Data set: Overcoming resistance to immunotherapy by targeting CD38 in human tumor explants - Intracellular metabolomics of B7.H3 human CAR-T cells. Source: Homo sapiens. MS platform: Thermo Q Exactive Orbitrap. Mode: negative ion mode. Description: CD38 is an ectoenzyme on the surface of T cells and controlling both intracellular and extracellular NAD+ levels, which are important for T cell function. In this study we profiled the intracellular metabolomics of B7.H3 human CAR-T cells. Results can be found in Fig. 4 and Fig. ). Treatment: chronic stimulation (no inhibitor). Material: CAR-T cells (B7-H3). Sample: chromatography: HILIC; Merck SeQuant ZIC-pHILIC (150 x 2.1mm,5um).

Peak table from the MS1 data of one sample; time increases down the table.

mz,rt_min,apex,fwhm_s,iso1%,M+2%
280.903,14.60,2.2e5,285,-,-
196.976,14.62,4.2e5,13,-,-
135.945,14.66,5.7e5,39,-,-
192.911,14.68,7.7e5,54,-,-
276.931,14.68,5.0e5,299,-,-
320.895,14.68,3.8e5,293,20,-
273.883,14.70,1.2e6,70,6,8
94.993,14.70,3.2e5,102,-,-
358.880,14.70,2.8e5,276,28,-
350.860,14.72,1.3e6,70,26,14
274.880,14.72,5.4e5,57,-,-
196.903,14.74,6.4e5,55,-,-
270.888,14.74,2.9e5,55,-,-
271.009,14.74,2.3e5,17,-,-
428.838,14.80,2.9e5,75,-,-
117.928,14.80,1.8e5,51,-,-
299.004,14.84,5.0e5,19,12,-
149.009,14.86,7.0e5,12,6,-
118.998,14.90,1.9e5,11,-,-
227.019,14.90,1.9e5,13,-,-
94.993,14.92,3.4e5,16,-,-
95.980,14.96,7.8e5,12,-,-
112.937,15.00,6.4e5,12,-,-
94.993,15.04,3.0e5,5,-,-
94.993,15.10,3.7e5,7,-,-
331.031,15.16,2.2e5,17,-,-
257.030,15.16,2.0e5,13,-,-
299.062,15.20,2.1e5,23,-,-
220.936,15.24,2.8e5,292,-,-
94.993,15.30,3.5e5,8,-,-
164.984,15.34,1.9e5,306,-,-
95.980,15.36,7.6e5,37,-,-
94.993,15.36,3.7e5,7,-,-
242.961,15.40,2.9e5,307,-,-
238.891,15.42,1.4e6,19,-,-
135.945,15.42,9.0e5,120,-,-
336.898,15.42,8.2e5,263,-,-
260.873,15.42,3.4e5,20,-,-
407.902,15.42,2.7e5,149,-,-
414.876,15.42,2.7e5,131,-,-
335.902,15.44,2.1e5,256,-,-
158.925,15.44,1.9e5,19,-,-
484.879,15.52,6.2e5,142,-,-
396.865,15.52,3.3e5,147,27,-
96.977,15.54,5.2e5,115,-,-
137.940,15.54,3.5e5,144,-,-
292.891,15.56,4.7e5,215,-,-
474.842,15.56,3.4e5,85,38,25
337.898,15.56,1.9e5,204,-,-
562.857,15.58,2.1e5,110,-,-
94.993,15.64,3.6e5,13,-,-
94.993,15.74,3.9e5,13,-,-
170.997,15.74,3.5e5,224,-,-
406.902,15.84,1.3e6,156,-,-
95.980,15.84,7.1e5,31,-,-
485.879,15.84,1.8e5,99,-,-
408.898,15.84,1.7e5,149,-,-
94.993,15.94,4.3e5,5,-,-
467.141,15.96,2.8e5,192,-,-
237.124,16.12,7.1e5,293,-,-
94.993,16.12,4.5e5,11,-,-
411.090,16.14,3.0e5,189,-,-
328.925,16.20,5.7e5,199,-,-
94.993,16.20,4.4e5,5,-,-
250.947,16.20,3.8e5,176,-,-
100.985,16.28,9.0e5,5,-,-
95.980,16.30,7.1e5,10,-,-
94.993,16.30,4.5e5,6,-,-
314.886,16.32,2.7e5,171,19,10
208.934,16.40,5.7e5,201,-,-
210.931,16.50,2.3e5,208,-,-
286.912,16.54,3.0e5,195,-,-
94.993,16.74,4.8e5,11,-,-
91.022,16.74,4.1e5,12,-,-
83.025,17.12,3.0e5,5,-,-
95.980,17.18,6.4e5,7,-,-
194.940,17.18,3.7e5,22,-,-
233.924,17.18,3.3e5,24,-,-
313.931,17.18,3.2e5,20,-,-
155.947,17.18,2.4e5,25,-,-
370.869,17.18,2.3e5,5,-,-
239.140,17.18,2.0e5,258,-,-
156.944,17.18,1.8e5,268,-,-
354.878,17.22,1.7e5,121,-,-
172.970,17.24,3.6e5,204,-,-
95.980,17.26,7.2e5,85,-,-
94.993,17.32,5.4e5,19,-,-
174.954,17.34,5.3e5,26,-,-
234.921,17.34,2.4e5,22,-,-
281.150,17.34,2.1e5,33,14,-
116.959,17.34,2.1e5,31,-,-
122.967,17.40,3.4e5,103,-,-
154.960,17.40,2.4e5,217,-,-
254.919,17.40,2.3e5,28,-,-
376.861,17.48,1.7e5,79,-,-
94.993,17.52,5.6e5,8,-,-
163.072,17.60,3.1e5,20,-,-
640.781,17.60,1.9e5,7,-,-
620.785,17.62,1.8e5,6,-,-
896.041,17.71,3.2e5,6,-,-
240.949,17.71,2.0e5,7,-,-
143.108,17.73,2.7e5,37,-,-
416.841,17.75,4.7e5,19,-,-
145.979,17.75,2.4e5,21,-,-
169.098,17.75,1.8e5,39,-,-
141.981,17.75,1.8e5,8,-,-
266.928,17.77,4.8e5,33,-,-
163.015,17.77,3.0e5,7,-,-
124.001,17.79,1.1e6,10,-,-
123.971,17.79,6.5e5,28,-,-
82.975,17.79,5.4e5,16,-,-
268.939,17.79,4.3e5,8,-,-
378.903,17.79,3.5e5,16,-,-
228.839,17.79,2.6e5,15,-,-
683.776,17.81,1.0e6,13,-,-
190.943,17.81,7.7e5,26,-,-
162.950,17.81,5.6e5,17,-,-
873.715,17.81,4.9e5,17,-,-
207.953,17.81,4.6e5,20,-,-
352.862,17.81,4.5e5,22,-,-
754.754,17.81,3.7e5,18,-,-
768.084,17.81,3.7e5,22,-,-
208.954,17.81,3.3e5,23,-,-
122.962,17.81,3.2e5,14,-,-
82.974,17.81,2.6e5,16,-,-
163.994,17.81,1.9e5,9,-,-
294.920,17.83,1.1e6,9,-,-
633.795,17.83,1.1e6,20,-,-
686.779,17.83,1.1e6,18,-,-
838.394,17.83,9.2e5,20,-,-
803.072,17.83,6.9e5,7,-,-
898.208,17.83,6.3e5,17,76,-
314.918,17.83,4.2e5,20,-,-
103.411,17.83,3.1e5,21,-,-
142.982,17.83,2.6e5,14,-,-
162.952,17.85,1.4e6,15,-,-
400.895,17.85,9.7e5,18,-,-
580.312,17.85,9.0e5,16,88,-
334.916,17.85,8.5e5,16,-,-
789.741,17.85,7.3e5,13,-,-
378.886,17.85,7.2e5,21,-,-
389.876,17.85,6.6e5,18,-,-
402.884,17.85,5.7e5,17,-,-
323.905,17.85,5.1e5,16,-,-
180.926,17.85,4.9e5,23,-,-
860.718,17.85,4.8e5,16,-,-
246.897,17.85,4.2e5,25,-,-
230.947,17.85,3.6e5,9,-,-
347.907,17.85,3.5e5,11,-,-
162.904,17.85,3.3e5,22,-,-
70.313,17.85,3.1e5,16,-,-
82.087,17.85,3.1e5,13,-,-
392.854,17.85,2.7e5,23,-,-
183.984,17.85,2.6e5,14,-,-
205.965,17.85,2.4e5,10,-,-
375.869,17.85,2.1e5,20,-,-
970.685,17.87,1.4e6,15,-,-
296.918,17.87,9.7e5,18,-,-
979.345,17.87,9.2e5,13,-,-
878.212,17.87,9.1e5,11,-,-
760.756,17.87,7.4e5,17,-,-
944.024,17.87,7.3e5,20,-,-
156.955,17.87,7.2e5,17,-,-
825.062,17.87,7.1e5,11,-,-
692.784,17.87,6.8e5,16,-,-
749.765,17.87,6.7e5,11,-,-
303.908,17.87,6.2e5,22,-,-
601.805,17.87,5.9e5,15,-,-
420.864,17.87,5.1e5,20,-,-
91.637,17.87,4.9e5,18,-,-
732.428,17.87,4.9e5,14,-,-
838.728,17.87,4.7e5,16,-,-
73.978,17.87,4.4e5,16,-,-
372.893,17.87,4.3e5,28,-,-
719.431,17.87,4.0e5,18,-,-
168.961,17.87,4.0e5,25,-,-
103.413,17.87,3.3e5,20,-,-
82.086,17.87,3.2e5,16,-,-
76.199,17.87,3.0e5,18,-,-
373.884,17.87,2.9e5,29,-,-
87.973,17.87,1.8e5,16,-,-
864.721,17.89,1.4e6,17,-,-
190.955,17.89,1.3e6,23,-,-
162.965,17.89,1.0e6,25,-,-
696.774,17.89,1.0e6,16,-,-
845.227,17.89,9.9e5,13,77,-
792.244,17.89,9.7e5,16,68,-
162.969,17.89,7.6e5,21,-,-
895.704,17.89,7.4e5,11,-,-
356.904,17.89,6.4e5,16,-,-
860.384,17.89,6.4e5,20,-,-
866.720,17.89,6.2e5,17,-,-
951.190,17.89,6.0e5,14,82,-
91.639,17.89,5.9e5,17,-,-
813.737,17.89,5.9e5,16,-,-
310.934,17.89,5.4e5,17,-,-
590.814,17.89,5.3e5,20,-,-
286.890,17.89,5.1e5,25,-,-
254.928,17.89,4.1e5,21,-,-
482.871,17.89,3.5e5,11,-,-
